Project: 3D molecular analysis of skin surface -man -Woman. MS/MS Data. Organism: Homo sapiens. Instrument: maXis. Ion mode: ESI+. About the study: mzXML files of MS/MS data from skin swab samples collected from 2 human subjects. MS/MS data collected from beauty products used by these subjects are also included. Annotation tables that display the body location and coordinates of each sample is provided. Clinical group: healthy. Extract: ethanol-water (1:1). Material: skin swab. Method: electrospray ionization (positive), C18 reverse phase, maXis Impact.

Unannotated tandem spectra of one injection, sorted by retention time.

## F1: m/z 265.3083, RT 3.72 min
102.0505 490 | 115.0584 839 | 128.0600 434 |
147.0446 999 | 190.0595 990 | 205.0878 886 |
207.1427 471 | 209.1203 434 | 217.1155 490 |
252.1674 462

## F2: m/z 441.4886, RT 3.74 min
130.0125 347 | 146.0948 368 | 155.0998 381 |
168.1122 340 | 177.1107 340 | 193.0375 347 |
254.1393 340 | 385.6780 354 | 399.6569 430 |
439.9068 999

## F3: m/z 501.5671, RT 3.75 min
196.8457 78 | 202.9493 105 | 239.0977 89 |
293.1425 78 | 409.0701 78 | 441.1513 999 |
441.2334 80 | 442.1563 325 | 443.1526 93 |
457.7714 80

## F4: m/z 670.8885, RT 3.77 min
144.0892 299 | 177.1222 365 | 206.0504 371 |
211.0783 281 | 249.1172 353 | 256.0938 335 |
285.1120 281 | 369.0493 281 | 591.4352 293 |
668.4050 999

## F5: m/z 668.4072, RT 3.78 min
144.0748 943 | 166.1038 871 | 172.0926 828 |
177.1135 699 | 250.1118 842 | 261.0909 757 |
283.1469 671 | 482.9678 671 | 660.0780 999 |
665.9027 785

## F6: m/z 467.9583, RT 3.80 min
139.0783 532 | 189.1029 614 | 287.1690 513 |
320.6883 504 | 383.1945 504 | 461.9254 999 |
462.2704 541 | 465.2407 834 | 465.9263 541 |
465.9564 669

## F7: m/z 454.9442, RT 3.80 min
144.0727 434 | 156.1008 467 | 177.1134 631 |
199.1250 426 | 221.1369 778 | 271.1619 418 |
396.0748 442 | 447.2497 467 | 453.2355 679 |
453.2780 999

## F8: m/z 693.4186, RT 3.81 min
166.0889 999 | 199.1194 870 | 273.0752 757 |
305.1553 870 | 408.8502 806 | 657.9755 887 |
661.6550 822 | 670.3936 806 | 690.3984 902 |
691.4086 790

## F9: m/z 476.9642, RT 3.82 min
144.0778 770 | 199.1168 414 | 210.1157 629 |
232.1242 999 | 265.1463 718 | 276.1492 733 |
302.1708 414 | 474.9584 836 | 475.2462 725 |
475.2764 474

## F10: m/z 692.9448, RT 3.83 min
102.0751 739 | 124.0867 629 | 145.0226 643 |
175.0287 712 | 200.1374 780 | 267.1477 616 |
377.2326 616 | 677.1595 999 | 690.4046 685 |
690.8995 629

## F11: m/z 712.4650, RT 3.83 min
131.0678 489 | 133.0856 541 | 134.9984 520 |
188.1032 510 | 242.1107 458 | 542.1754 458 |
624.1594 468 | 700.9202 437 | 710.4119 729 |
710.4543 999

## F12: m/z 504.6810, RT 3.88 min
122.0629 610 | 188.1035 799 | 210.1149 642 |
221.1390 999 | 232.1273 663 | 254.1406 799 |
255.1407 652 | 276.1650 663 | 288.1683 610 |
499.3048 631

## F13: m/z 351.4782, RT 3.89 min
169.1023 495 | 219.1820 367 | 254.8004 522 |
301.8905 403 | 308.0364 422 | 318.1534 321 |
322.6796 422 | 326.0261 614 | 349.1654 568 |
349.1906 999

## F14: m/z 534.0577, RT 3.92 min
102.0650 616 | 133.0844 765 | 177.1099 952 |
230.1520 616 | 243.1517 644 | 521.3249 710 |
528.3145 850 | 531.2729 775 | 532.2885 840 |
532.3333 999

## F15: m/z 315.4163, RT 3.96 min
116.9801 961 | 155.1132 730 | 190.9596 846 |
194.0151 692 | 208.1238 749 | 209.1238 788 |
216.2026 807 | 253.1169 999 | 261.1978 941 |
295.1293 865

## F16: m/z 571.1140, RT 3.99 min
102.0694 755 | 133.0836 999 | 221.1351 437 |
276.1544 584 | 313.7081 466 | 522.3333 459 |
552.7738 459 | 565.2954 488 | 569.0290 518 |
569.3142 681

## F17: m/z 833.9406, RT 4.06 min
175.0383 433 | 199.1130 466 | 218.0456 425 |
242.0382 525 | 384.1984 400 | 424.1016 391 |
514.1566 533 | 831.2747 416 | 831.3400 400 |
832.2930 999

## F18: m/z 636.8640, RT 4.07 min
155.1026 673 | 168.1070 786 | 183.7969 819 |
287.6940 629 | 331.7112 718 | 375.2432 663 |
607.6900 640 | 630.7141 640 | 634.3768 741 |
635.0704 999

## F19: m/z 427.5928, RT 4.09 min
146.0274 596 | 188.9517 611 | 209.1517 596 |
243.1071 641 | 268.2693 671 | 349.7586 700 |
357.2283 730 | 414.0138 626 | 417.2261 955 |
425.2442 999

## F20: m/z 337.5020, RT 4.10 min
145.1008 529 | 232.0834 682 | 234.1808 999 |
257.1035 553 | 281.9992 541 | 293.2511 588 |
308.1744 505 | 316.1039 729 | 326.1250 564 |
335.1843 952

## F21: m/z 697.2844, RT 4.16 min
221.0759 628 | 287.1745 587 | 369.1051 525 |
470.9795 649 | 524.1561 567 | 539.6736 546 |
610.7048 546 | 634.4868 556 | 694.4160 597 |
695.0925 999

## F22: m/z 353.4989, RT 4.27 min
104.8833 999 | 155.1073 925 | 161.1336 722 |
163.9897 685 | 185.1423 869 | 209.1198 851 |
235.8811 685 | 288.2000 832 | 311.1360 851 |
351.2167 685

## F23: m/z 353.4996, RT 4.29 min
81.9798 548 | 134.9998 519 | 164.0331 605 |
165.1152 471 | 229.8038 442 | 244.0447 375 |
249.1024 509 | 288.0212 423 | 334.2370 394 |
351.2157 999

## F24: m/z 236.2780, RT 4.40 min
95.0832 796 | 107.9680 914 | 119.0152 779 |
127.1002 965 | 159.1247 728 | 189.0309 762 |
195.1047 948 | 200.2375 948 | 225.1171 863 |
229.1196 999

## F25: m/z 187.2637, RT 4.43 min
119.9546 627 | 127.0894 796 | 128.9867 508 |
131.9590 559 | 141.0743 491 | 163.1221 999 |
169.1246 847 | 170.0781 609 | 181.1228 609 |
185.1017 609

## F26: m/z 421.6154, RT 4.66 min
217.1442 939 | 295.2209 879 | 360.1414 999 |
363.2516 919 | 365.2298 979 | 409.1389 959 |
410.2141 839 | 419.1499 879 | 419.2786 959 |
419.3182 919

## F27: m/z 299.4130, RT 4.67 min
125.0989 315 | 167.9139 250 | 235.0698 357 |
238.1781 458 | 239.1072 238 | 253.1004 244 |
257.2395 999 | 258.2474 274 | 266.2466 399 |
280.1555 232

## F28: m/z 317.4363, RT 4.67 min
116.0071 239 | 156.1055 258 | 171.1362 277 |
173.1461 216 | 227.9984 197 | 239.1995 249 |
256.1385 220 | 281.1681 258 | 309.1540 211 |
315.2251 999

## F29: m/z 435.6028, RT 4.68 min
187.0154 500 | 239.9663 642 | 297.1795 452 |
317.0499 654 | 342.9652 464 | 343.2047 464 |
359.1832 571 | 377.2042 571 | 416.8979 488 |
433.2539 999

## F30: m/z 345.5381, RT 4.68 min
186.0454 106 | 195.0358 111 | 227.2420 117 |
259.0569 109 | 267.7845 131 | 287.1684 113 |
290.1462 135 | 326.1438 106 | 343.2090 999 |
343.3043 97

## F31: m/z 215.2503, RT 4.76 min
100.0785 999 | 114.0376 566 | 139.1083 641 |
174.9936 886 | 185.0045 905 | 196.9321 829 |
196.9572 810 | 200.0630 641 | 213.1440 528

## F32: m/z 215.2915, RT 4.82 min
108.0339 999 | 115.0336 428 | 129.0135 836 |
171.1431 632 | 174.9904 877 | 190.9720 714 |
192.9980 958 | 211.1814 836

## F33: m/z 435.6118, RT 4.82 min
131.0803 632 | 138.9952 632 | 221.1433 784 |
245.0768 999 | 355.1021 607 | 376.0324 607 |
385.2000 607 | 395.1776 620 | 416.1851 658 |
433.2601 632

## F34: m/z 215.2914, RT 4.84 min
105.0536 999 | 106.0618 611 | 125.9875 577 |
146.9996 699 | 147.0237 477 | 181.0017 466 |
184.1105 710 | 185.1011 688 | 202.1215 555 |
206.9212 566

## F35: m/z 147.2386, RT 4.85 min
79.0715 441 | 105.9553 999 | 129.1133 967 |
130.1230 591 | 131.9608 441 | 132.0655 570 |
133.0711 570 | 133.9612 129

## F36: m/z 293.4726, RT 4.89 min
107.0848 550 | 140.1092 471 | 142.1346 494 |
144.8992 539 | 155.9109 527 | 160.1304 999 |
161.1376 673 | 257.9362 550 | 274.2582 550 |
278.0237 527

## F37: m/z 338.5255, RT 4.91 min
81.0385 905 | 107.9678 754 | 114.9356 735 |
196.1423 867 | 206.0525 942 | 223.0677 811 |
240.8412 773 | 250.9926 754 | 290.7620 905 |
321.2101 999

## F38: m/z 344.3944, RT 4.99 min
132.1046 931 | 189.1092 880 | 231.0195 897 |
235.1014 999 | 240.2287 948 | 267.0926 779 |
280.0832 847 | 313.0992 847 | 317.1642 880 |
323.9782 779

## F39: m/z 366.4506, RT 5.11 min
149.0612 542 | 217.1193 846 | 243.0244 762 |
265.1835 999 | 291.1912 576 | 299.9504 643 |
300.2020 694 | 323.2116 576 | 331.1861 339 |
343.7910 474

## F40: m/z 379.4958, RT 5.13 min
111.0440 657 | 153.0812 871 | 170.8847 585 |
171.1371 599 | 217.1663 657 | 230.0132 714 |
250.0874 999 | 306.1219 628 | 336.9533 728 |
377.2256 614

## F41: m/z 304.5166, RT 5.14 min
123.0412 755 | 194.9893 799 | 222.8704 933 |
227.0658 933 | 244.1330 910 | 265.1221 999 |
284.2231 844 | 287.1620 910 | 302.1355 799 |
302.2566 777

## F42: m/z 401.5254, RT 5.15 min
144.0594 947 | 171.1337 999 | 171.1581 792 |
219.1265 878 | 313.0463 844 | 321.7225 913 |
331.1686 913 | 359.0218 810 | 361.7335 964 |
396.1973 810

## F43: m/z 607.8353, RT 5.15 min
275.9400 645 | 316.8771 692 | 489.8041 676 |
523.3241 784 | 570.1293 737 | 598.8269 922 |
604.3254 661 | 604.6686 661 | 605.4148 999 |
605.8139 707

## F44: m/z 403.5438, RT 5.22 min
171.1337 754 | 197.1283 848 | 211.0412 848 |
213.1098 999 | 229.8196 943 | 263.2363 905 |
361.2139 792 | 364.8643 867 | 371.1423 961 |
401.2145 773

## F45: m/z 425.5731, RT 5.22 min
124.0803 352 | 171.1373 999 | 175.1549 424 |
177.1151 374 | 177.1326 388 | 235.0943 338 |
318.1556 338 | 334.2010 367 | 423.2338 460 |
423.7367 417

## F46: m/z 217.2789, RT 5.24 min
106.0939 880 | 129.0577 999 | 138.1580 847 |
152.0560 339 | 174.0901 779 | 209.1206 643

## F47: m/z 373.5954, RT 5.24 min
107.0901 999 | 201.0891 478 | 253.2142 414 |
254.2790 468 | 263.2394 531 | 278.0545 521 |
313.2032 425 | 317.2086 382 | 333.1977 436 |
371.1804 521

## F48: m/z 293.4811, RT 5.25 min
142.1201 468 | 160.1328 999 | 161.0638 457 |
196.9773 457 | 209.2126 553 | 228.2117 701 |
245.9728 606 | 273.2140 532 | 274.2259 457 |
290.8647 564

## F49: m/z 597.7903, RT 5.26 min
102.0632 861 | 123.0429 913 | 211.0985 999 |
298.9405 775 | 430.1897 826 | 457.2291 810 |
468.2317 826 | 581.2814 844 | 589.0053 895 |
595.3456 930

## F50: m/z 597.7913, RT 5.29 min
117.1328 647 | 239.0938 817 | 247.0620 760 |
271.1665 999 | 408.9831 732 | 425.1364 858 |
464.0983 633 | 502.7588 887 | 567.1972 732 |
595.3513 704

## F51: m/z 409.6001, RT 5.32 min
139.0072 882 | 142.0305 725 | 193.1389 803 |
231.1015 764 | 300.1440 784 | 309.2352 784 |
317.1143 999 | 353.1986 647 | 393.3507 803 |
407.2377 705

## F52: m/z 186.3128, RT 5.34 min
82.9249 900 | 86.0535 999 | 128.1047 746 |
143.9717 774 | 144.9928 535 | 145.9333 493 |
146.1738 816 | 154.9535 563 | 167.1019 788 |
168.1322 563

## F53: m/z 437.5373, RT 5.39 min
101.0621 894 | 109.1017 999 | 164.9792 806 |
219.0942 859 | 314.9635 701 | 395.7092 946 |
397.1867 823 | 403.1723 823 | 410.3625 806 |
435.2725 912

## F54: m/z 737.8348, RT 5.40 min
118.0989 620 | 135.0043 708 | 319.2078 556 |
346.8745 620 | 399.1560 569 | 463.2270 569 |
578.9730 620 | 595.3583 569 | 644.9512 569 |
735.3845 999

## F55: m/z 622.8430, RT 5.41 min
199.1690 935 | 488.9839 714 | 493.1590 777 |
508.2812 698 | 517.1510 729 | 605.3512 999 |
612.3612 714 | 619.9464 761 | 620.3874 761 |
621.3290 904

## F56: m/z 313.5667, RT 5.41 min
148.9504 771 | 153.0205 628 | 167.1173 585 |
167.1456 685 | 222.8531 742 | 247.1361 628 |
254.1026 585 | 268.2618 999 | 279.2313 714 |
311.1340 757

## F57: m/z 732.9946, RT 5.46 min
153.0528 764 | 201.1726 735 | 367.0579 808 |
444.9442 735 | 523.2777 808 | 553.2723 706 |
704.1210 779 | 717.4659 720 | 730.3980 749 |
731.4053 999

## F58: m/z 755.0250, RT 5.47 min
228.2014 846 | 312.0266 680 | 422.1546 666 |
622.5856 680 | 666.8865 832 | 710.4066 721 |
739.4807 666 | 752.4453 999 | 752.9911 888 |
753.3809 971

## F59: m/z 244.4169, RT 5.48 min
76.0434 241 | 130.0104 306 | 130.9854 241 |
135.0071 301 | 160.9647 251 | 192.9211 301 |
204.9149 276 | 226.2131 256 | 227.1994 999 |
227.9554 246

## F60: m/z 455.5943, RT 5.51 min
112.0455 896 | 115.0430 689 | 141.0960 706 |
201.9441 999 | 257.9331 757 | 366.2663 947 |
379.0703 775 | 394.0112 930 | 439.2480 757 |
452.9158 740

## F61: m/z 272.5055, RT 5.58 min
135.0002 319 | 156.1699 246 | 176.9650 262 |
212.9433 319 | 212.9694 336 | 213.1843 303 |
236.2141 303 | 253.2164 237 | 254.2083 270 |
270.3174 999

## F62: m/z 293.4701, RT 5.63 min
114.1018 233 | 114.1230 288 | 153.0925 178 |
159.8813 282 | 160.1334 999 | 161.1339 221 |
235.0506 362 | 235.1605 257 | 256.1279 159 |
273.2226 251

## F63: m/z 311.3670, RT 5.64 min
105.0372 104 | 123.0431 85 | 124.0780 83 |
141.1627 94 | 142.9390 999 | 198.0734 82 |
251.1197 83 | 281.7991 85 | 290.8884 82 |
296.2948 94

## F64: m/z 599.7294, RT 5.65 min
160.9451 475 | 227.1221 445 | 311.1268 999 |
312.1373 484 | 313.1200 554 | 331.1780 495 |
368.1547 455 | 441.3159 554 | 456.1966 475 |
559.3380 455

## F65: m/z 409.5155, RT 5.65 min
161.9714 728 | 166.1222 814 | 201.9816 714 |
212.8860 671 | 229.2046 628 | 264.9011 657 |
306.2115 814 | 351.2184 657 | 354.1701 699 |
407.2471 999

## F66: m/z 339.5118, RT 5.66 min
98.9818 338 | 179.0014 306 | 252.1327 314 |
296.1475 322 | 299.1627 362 | 300.1667 266 |
305.1263 314 | 337.1039 999 | 337.1970 258 |
337.2335 387

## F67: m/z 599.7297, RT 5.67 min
142.9393 706 | 199.1640 395 | 201.1399 403 |
301.8373 512 | 311.1235 999 | 505.6064 521 |
539.0947 470 | 540.0791 370 | 586.3295 386 |
597.4390 453

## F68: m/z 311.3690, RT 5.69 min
118.1062 197 | 142.9385 999 | 150.0924 277 |
163.1381 321 | 164.9958 265 | 201.1680 413 |
223.0983 197 | 263.1617 284 | 263.2101 321 |
265.2216 204

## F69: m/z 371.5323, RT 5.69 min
139.1441 528 | 142.9338 471 | 145.1016 585 |
255.2293 689 | 268.0934 689 | 311.1266 999 |
315.1672 471 | 331.1524 551 | 359.0953 528 |
369.0941 505

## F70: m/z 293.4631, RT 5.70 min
142.1191 243 | 160.1342 999 | 179.1397 276 |
183.1318 158 | 249.2001 210 | 266.9350 230 |
273.2150 250 | 277.1825 335 | 290.1795 158 |
291.8153 158

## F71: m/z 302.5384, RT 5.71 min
97.0986 292 | 113.0547 311 | 147.1143 292 |
159.0100 234 | 251.2299 253 | 257.0687 376 |
263.8916 240 | 280.1216 363 | 284.2975 999 |
299.2229 318

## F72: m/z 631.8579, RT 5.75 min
97.1085 602 | 109.0299 653 | 133.0844 999 |
270.9089 769 | 271.2201 602 | 425.2530 769 |
586.5656 845 | 608.3454 653 | 619.5995 653 |
628.9745 602

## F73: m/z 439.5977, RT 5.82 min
138.0883 619 | 199.1674 999 | 229.0607 577 |
270.1897 661 | 310.1729 746 | 348.1353 774 |
352.7198 732 | 376.3429 689 | 407.2978 689 |
436.7608 647

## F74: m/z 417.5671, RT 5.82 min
173.0840 965 | 199.1687 754 | 201.1714 824 |
216.0038 877 | 309.1891 684 | 332.0049 999 |
355.9967 807 | 379.1501 807 | 399.2556 701 |
415.2134 719

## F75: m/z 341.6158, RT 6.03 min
129.0695 787 | 198.0125 596 | 256.1011 230 |
270.9787 922 | 275.1538 980 | 282.2747 999 |
283.2649 576 | 296.2959 403 | 305.2457 346

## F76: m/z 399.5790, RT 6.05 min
228.0685 711 | 234.0774 681 | 235.1226 621 |
288.2051 651 | 296.2975 621 | 298.2993 605 |
337.1802 666 | 356.1581 893 | 357.1490 999 |
359.1612 817

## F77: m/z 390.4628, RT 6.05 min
225.1545 999 | 240.1028 352 | 297.1425 402 |
300.9441 331 | 349.1351 676 | 359.1913 367 |
360.7427 352 | 367.1481 582 | 367.1835 381 |
388.3370 352

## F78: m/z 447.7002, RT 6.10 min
241.1489 195 | 283.1779 168 | 310.2083 213 |
331.6610 187 | 344.2896 168 | 358.9725 183 |
360.7010 206 | 422.9112 225 | 445.2592 202 |
445.3124 999

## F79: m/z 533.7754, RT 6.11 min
227.1050 615 | 272.1557 645 | 311.1271 661 |
438.1470 830 | 441.3134 584 | 495.3230 753 |
497.4151 584 | 523.8518 999 | 531.3374 615 |
531.4057 738

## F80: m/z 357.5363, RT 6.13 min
181.0386 437 | 218.0820 305 | 262.8369 298 |
282.9701 319 | 293.0752 312 | 299.1513 305 |
317.1742 361 | 338.3322 312 | 355.1473 999 |
355.2789 312

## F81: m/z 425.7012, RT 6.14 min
179.1698 140 | 189.1309 110 | 227.1949 114 |
275.2033 119 | 322.3090 999 | 323.3119 266 |
324.1498 124 | 324.3199 170 | 349.4213 112 |
385.2491 107

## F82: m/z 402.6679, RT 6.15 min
96.0882 753 | 163.1160 616 | 239.1111 657 |
277.9561 561 | 283.2604 999 | 305.2701 684 |
340.8652 808 | 343.9280 561 | 355.2094 561 |
358.7050 616

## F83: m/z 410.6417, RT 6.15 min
133.0803 999 | 159.9856 886 | 248.9814 735 |
255.2231 659 | 316.1867 584 | 324.1426 622 |
337.2020 603 | 350.2995 773 | 351.1378 659 |
368.1829 848

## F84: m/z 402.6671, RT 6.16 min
125.1334 152 | 137.1293 171 | 158.9857 178 |
265.0254 175 | 283.2631 999 | 284.2706 212 |
314.1807 171 | 352.1304 204 | 377.4019 197 |
383.2410 163

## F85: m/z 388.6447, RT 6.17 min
115.0396 602 | 132.1022 525 | 241.2109 999 |
279.1483 525 | 284.2772 628 | 288.1241 538 |
314.0820 538 | 332.1252 564 | 353.2737 487 |
371.2242 704

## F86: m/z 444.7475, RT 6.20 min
176.0309 999 | 216.1828 768 | 233.0651 749 |
248.8656 999 | 254.2201 711 | 313.1943 826 |
399.1691 749 | 421.7628 711 | 424.1974 787 |
434.2294 980

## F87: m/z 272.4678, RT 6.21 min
142.1223 211 | 175.1110 289 | 195.0093 134 |
211.2040 274 | 233.1077 183 | 237.2325 211 |
255.2306 999 | 256.2256 528 | 270.1021 77

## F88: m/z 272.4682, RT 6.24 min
128.9521 703 | 143.9424 537 | 189.8893 666 |
189.9225 815 | 203.1774 278 | 225.1755 629 |
227.1291 666 | 229.2177 778 | 235.1990 685 |
255.2388 999

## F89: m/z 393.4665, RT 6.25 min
169.0435 563 | 211.2068 535 | 225.1482 633 |
225.1745 844 | 241.1491 731 | 297.2407 999 |
300.9580 619 | 315.2466 886 | 351.1493 521 |
377.1894 521

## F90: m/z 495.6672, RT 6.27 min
130.0750 489 | 133.1057 600 | 361.2871 522 |
365.1328 999 | 385.2416 600 | 405.0772 699 |
418.0121 522 | 479.2504 522 | 493.2679 788 |
493.3099 866

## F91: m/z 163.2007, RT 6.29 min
105.0339 999 | 106.0371 384 | 111.0820 373 |
116.9745 483 | 118.0658 340 | 118.9407 373 |
127.9960 538 | 145.0784 461 | 146.0770 428 |
161.1059 417

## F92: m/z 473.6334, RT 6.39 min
156.0979 403 | 166.0909 403 | 198.9700 359 |
227.1976 999 | 365.1497 424 | 372.1745 374 |
419.2772 352 | 462.2819 381 | 464.3162 388 |
471.2848 532

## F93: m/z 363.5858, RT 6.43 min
127.1414 646 | 133.0840 646 | 177.1149 705 |
228.2030 691 | 257.2462 705 | 263.0431 617 |
319.2875 735 | 328.1990 720 | 361.1470 676 |
361.2378 999

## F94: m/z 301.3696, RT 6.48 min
120.0642 696 | 133.1048 606 | 185.1027 713 |
227.2096 500 | 240.1487 606 | 240.2350 588 |
240.9973 606 | 265.2485 642 | 287.1488 999 |
299.1415 696

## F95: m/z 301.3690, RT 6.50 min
98.0358 557 | 132.9813 753 | 165.1651 753 |
168.9682 360 | 222.9867 786 | 244.1834 508 |
257.1661 999 | 283.2691 246 | 285.2783 819 |
298.1696 475

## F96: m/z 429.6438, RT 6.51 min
95.0898 198 | 168.1340 195 | 207.7601 177 |
227.1983 297 | 309.2762 258 | 324.3237 999 |
324.3910 195 | 325.3320 584 | 326.3268 283 |
427.3877 404

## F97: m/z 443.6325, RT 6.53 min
195.1261 255 | 257.8849 285 | 276.8108 341 |
281.3107 372 | 309.2015 285 | 310.9848 310 |
323.7540 366 | 381.1816 329 | 441.2678 999 |
441.7605 323

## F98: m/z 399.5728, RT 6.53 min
109.0612 827 | 162.0152 861 | 170.9292 655 |
270.9765 792 | 283.2695 775 | 288.1725 810 |
315.0007 655 | 315.1279 844 | 373.1452 775 |
397.2630 999

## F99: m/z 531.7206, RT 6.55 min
133.0848 206 | 168.1033 162 | 255.2241 194 |
257.2416 194 | 283.1778 291 | 451.3599 999 |
452.3628 327 | 459.1554 143 | 528.4063 167 |
529.3149 466

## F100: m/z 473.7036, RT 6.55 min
240.1283 856 | 305.1569 809 | 362.2729 714 |
386.1893 967 | 387.9663 999 | 437.3092 714 |
441.7679 856 | 470.7637 682 | 470.9536 761 |
471.5064 761

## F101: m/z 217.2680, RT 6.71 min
91.0558 741 | 149.0006 999 | 185.0465 637 |
205.9261 930 | 212.2056 689

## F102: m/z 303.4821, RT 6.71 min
109.1088 629 | 123.1183 528 | 181.8159 438 |
211.2049 999 | 214.2187 438 | 239.9893 460 |
269.2270 494 | 285.2382 415 | 301.1246 438 |
301.1833 415

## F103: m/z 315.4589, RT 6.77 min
125.9174 231 | 130.0042 139 | 175.1079 361 |
199.8617 361 | 238.1586 462 | 257.1628 472 |
263.2408 407 | 273.1746 314 | 298.2415 222 |
313.2137 999

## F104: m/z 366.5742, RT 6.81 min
138.9824 754 | 181.0812 856 | 298.1897 754 |
304.1696 734 | 304.9335 713 | 315.1657 693 |
318.9988 795 | 339.2224 734 | 349.1730 999 |
364.2434 978

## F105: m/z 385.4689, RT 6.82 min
161.9337 635 | 225.8654 799 | 237.0790 980 |
260.9538 654 | 295.0614 854 | 324.2436 654 |
324.3224 799 | 337.1808 726 | 360.2411 999 |
383.3237 762

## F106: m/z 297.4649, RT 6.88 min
97.0472 666 | 97.9410 957 | 161.1370 708 |
184.8998 791 | 192.0968 687 | 251.1267 812 |
255.9290 812 | 257.2419 916 | 271.0801 999 |
274.3228 729

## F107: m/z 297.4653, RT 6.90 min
181.1558 749 | 193.1545 660 | 199.0575 571 |
215.1419 749 | 233.2223 696 | 245.2251 731 |
257.1588 660 | 258.2447 696 | 260.9597 999 |
264.2352 660

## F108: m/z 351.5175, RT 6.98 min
132.9581 393 | 141.1130 416 | 169.1645 619 |
285.1769 654 | 297.2695 619 | 303.2541 535 |
308.2845 619 | 313.2928 535 | 349.1797 999 |
349.2732 464

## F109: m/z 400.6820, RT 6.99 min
124.0269 350 | 212.0775 253 | 240.0811 304 |
311.2948 999 | 322.2653 228 | 344.8811 299 |
357.2188 284 | 363.2111 218 | 382.1946 264 |
389.8401 274

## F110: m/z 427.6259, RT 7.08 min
145.0539 977 | 191.1772 786 | 224.9068 956 |
245.2195 765 | 255.2329 786 | 311.2892 871 |
365.1744 914 | 382.7748 807 | 409.1166 999 |
425.2102 807

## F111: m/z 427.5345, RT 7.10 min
141.9177 777 | 188.1296 761 | 221.1512 666 |
242.1076 793 | 288.8069 555 | 311.2836 618 |
339.9592 634 | 385.1721 999 | 420.2859 714 |
424.7638 698

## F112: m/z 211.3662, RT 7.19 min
109.1041 803 | 134.0980 767 | 156.0708 999 |
169.2158 107 | 182.0807 857 | 197.1113 660

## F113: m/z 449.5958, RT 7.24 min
158.9595 83 | 179.1820 96 | 264.9207 79 |
331.6567 104 | 369.2950 999 | 370.3003 329 |
379.7081 86 | 409.1952 75 | 419.2204 73 |
447.2837 148

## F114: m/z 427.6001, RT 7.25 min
151.0983 173 | 174.9833 228 | 231.1060 147 |
252.8978 169 | 285.2800 162 | 288.0421 176 |
337.9177 165 | 347.3150 999 | 348.3176 437 |
358.1130 162

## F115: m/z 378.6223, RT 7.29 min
135.0438 906 | 151.8296 610 | 217.1064 795 |
238.1478 814 | 281.1179 555 | 282.0928 999 |
293.2920 592 | 330.9644 573 | 372.1739 795 |
377.0951 592

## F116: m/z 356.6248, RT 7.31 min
176.8115 111 | 224.2047 105 | 304.3032 114 |
313.3005 150 | 321.3149 304 | 322.3170 103 |
331.2999 197 | 338.3416 999 | 339.3461 171 |
354.2762 156

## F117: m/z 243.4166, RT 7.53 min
117.0966 776 | 121.1010 689 | 131.1109 844 |
173.1542 827 | 175.0548 999 | 207.1433 861 |
207.2063 844 | 212.1236 792 | 215.2032 861 |
224.2027 741

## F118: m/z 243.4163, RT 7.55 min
103.0744 736 | 103.1288 180 | 106.9558 999 |
185.0404 541 | 205.1979 625 | 240.9230 736 |
241.1713 375
